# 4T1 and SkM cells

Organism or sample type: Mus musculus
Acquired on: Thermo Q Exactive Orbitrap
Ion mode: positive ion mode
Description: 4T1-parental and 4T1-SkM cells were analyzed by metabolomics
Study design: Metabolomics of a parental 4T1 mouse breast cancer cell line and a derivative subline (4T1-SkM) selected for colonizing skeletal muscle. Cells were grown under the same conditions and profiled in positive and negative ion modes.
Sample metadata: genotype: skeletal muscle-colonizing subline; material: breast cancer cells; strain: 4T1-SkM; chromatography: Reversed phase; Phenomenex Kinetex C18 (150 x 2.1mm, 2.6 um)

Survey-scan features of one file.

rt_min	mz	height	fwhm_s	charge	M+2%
1.03	155.991	4.1e4	40	-	-
1.03	342.166	3.7e4	6	-	-
1.03	201.985	3.0e4	6	-	-
1.03	116.524	2.8e4	10	-	-
1.03	183.945	2.7e4	7	-	-
1.03	211.039	2.6e4	38	-	-
1.03	96.961	2.4e4	40	-	-
1.03	429.039	2.2e4	7	-	-
1.03	296.970	2.2e4	3	-	-
1.03	179.064	2.2e4	3	-	-
1.03	145.086	2.2e4	9	-	-
1.03	193.131	2.0e4	3	-	-
1.03	107.085	1.8e4	3	-	-
1.03	146.039	1.8e4	2	-	-
1.03	221.095	2.3e5	2	-	-
1.03	279.176	1.7e5	3	3	-
1.03	237.144	3.2e4	2	-	-
1.03	291.191	2.5e4	1	-	-
1.04	99.014	1.0e5	3	-	-
1.04	422.213	5.0e4	1	-	-
1.04	91.524	4.8e4	42	-	-
1.04	179.128	4.1e4	3	-	-
1.04	201.148	1.8e4	4	-	-
1.05	251.106	1.5e5	1	-	-
1.05	192.788	9.4e4	2	3	-
1.05	214.647	2.6e4	2	-	-
1.05	209.154	2.1e4	7	-	-
1.05	111.541	2.2e5	34	-	-
1.05	428.036	1.7e5	20	-	-
1.05	255.231	7.2e4	61	-	-
1.05	152.071	5.2e4	2	-	-
1.05	113.036	5.0e4	4	-	-
1.05	68.993	3.2e4	29	-	-
1.05	108.536	2.4e4	3	-	-
1.05	184.112	1.7e4	2	-	-
1.06	189.123	3.1e5	1	-	-
1.06	306.151	8.5e4	2	-	-
1.06	158.587	5.2e4	1	-	-
1.06	77.999	4.9e4	29	-	-
1.06	167.100	4.5e4	1	-	-
1.06	149.060	2.5e4	6	-	-
1.06	130.123	2.3e4	39	-	-
1.06	91.504	1.8e4	3	-	-
1.07	110.522	2.1e5	2	-	-
1.07	215.139	1.1e5	1	-	-
1.07	119.014	2.0e4	2	-	-
1.07	186.804	2.6e5	1	3	-
1.07	218.139	1.1e5	2	-	-
1.07	279.702	8.1e4	1	-	-
1.07	172.133	2.1e4	13	-	-
1.07	199.029	1.9e4	4	-	-
1.08	89.060	7.3e4	69	-	-
1.08	233.149	5.1e4	2	-	-
1.08	187.058	4.3e4	1	-	-
1.08	197.001	1.7e4	3	-	-
1.08	124.076	1.5e4	4	-	-
1.08	173.078	4.3e5	1	-	-
1.08	151.097	2.4e5	2	-	-
1.08	279.159	2.3e5	62	-	-
1.08	192.123	9.6e4	2	-	-
1.08	168.123	7.8e4	2	-	-
1.08	196.154	6.8e4	1	-	-
1.08	214.105	5.9e4	2	-	-
1.08	130.533	3.8e4	18	-	-
1.08	87.055	3.7e4	26	-	-
1.08	172.097	3.5e4	5	-	-
1.08	181.993	2.7e4	40	-	-
1.08	103.039	1.9e4	3	-	-
1.08	117.102	1.9e4	25	-	-
1.08	171.186	1.8e4	2	-	-
1.08	225.185	1.5e4	5	-	-
1.08	284.266	1.5e4	2	-	-
1.09	143.040	2.3e5	46	-	-
1.09	110.522	2.1e5	3	-	-
1.09	168.016	2.0e5	46	-	-
1.09	152.995	1.3e5	43	-	-
1.09	158.003	1.0e5	53	-	-
1.09	169.977	8.8e4	56	-	-
1.09	111.984	8.8e4	49	-	-
1.09	230.100	3.9e4	2	-	-
1.09	143.107	3.1e4	46	-	-
1.09	204.123	3.0e4	2	-	-
1.09	110.060	2.9e4	47	-	-
1.09	174.112	2.9e4	11	-	-
1.09	114.967	2.7e4	41	-	-
1.09	200.996	2.6e4	47	-	-
1.09	130.522	2.5e4	6	-	-
1.09	183.945	2.2e4	15	-	-
1.09	312.943	2.0e4	3	-	-
1.09	235.169	2.0e4	8	-	-
1.09	140.962	1.7e4	4	-	-
1.10	175.613	1.9e5	2	-	-
1.10	151.035	1.4e5	47	-	-
1.10	303.145	1.1e5	2	-	-
1.10	219.134	6.8e4	1	-	-
1.10	271.916	3.2e4	36	-	-
1.10	98.995	2.7e4	45	-	-
1.10	330.165	2.5e4	3	-	-
1.10	260.010	2.4e4	14	-	-
1.10	181.014	2.2e4	8	-	-
